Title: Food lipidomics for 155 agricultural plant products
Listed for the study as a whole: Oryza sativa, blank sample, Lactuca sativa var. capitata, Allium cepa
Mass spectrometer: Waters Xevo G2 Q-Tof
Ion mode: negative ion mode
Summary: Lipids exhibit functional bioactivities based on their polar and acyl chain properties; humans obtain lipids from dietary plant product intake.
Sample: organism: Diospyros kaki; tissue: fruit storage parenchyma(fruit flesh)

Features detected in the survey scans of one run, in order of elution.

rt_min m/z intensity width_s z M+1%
8.09 142.881 4.0e2 5 - -
8.09 245.889 1.1e2 2 - -
8.10 152.041 1.3e2 1 - -
8.10 197.807 3.6e2 2 - -
8.11 324.712 1.8e2 2 - -
8.11 286.754 1.4e2 2 - -
8.11 322.719 3.3e2 3 - -
8.11 231.932 1.8e2 3 - -
8.11 300.210 1.5e2 2 - -
8.12 255.826 1.5e2 1 - -
8.12 106.039 1.4e2 2 - -
8.12 130.037 1.7e2 2 - -
8.12 257.827 1.4e2 2 - -
8.13 153.869 2.5e2 1 - -
8.13 261.893 2.0e2 2 - -
8.13 137.007 1.6e2 2 - -
8.13 202.935 9.8e1 2 - -
8.14 200.855 1.4e2 2 - -
8.15 121.030 1.6e2 1 - -
8.15 107.024 1.4e2 7 - -
8.15 136.050 1.3e2 3 - -
8.15 159.980 3.6e2 2 - -
8.15 146.966 2.8e2 3 - -
8.15 197.812 2.1e2 2 - -
8.15 148.052 1.8e2 3 - -
8.15 127.046 1.9e2 2 - -
8.15 123.056 1.1e2 3 - -
8.16 106.041 2.5e2 1 - -
8.17 255.817 4.0e2 2 - -
8.17 322.713 3.2e2 2 - -
8.17 134.895 1.8e2 4 - -
8.18 195.807 2.8e2 2 - -
8.18 101.931 1.8e2 4 - -
8.18 102.930 1.0e2 2 - -
8.18 133.014 3.0e2 2 - -
8.18 144.879 1.8e2 2 - -
8.19 669.471 1.5e2 2 - -
8.20 146.876 1.5e2 3 - -
8.21 137.034 1.7e2 2 - -
8.22 107.026 1.4e2 2 - -
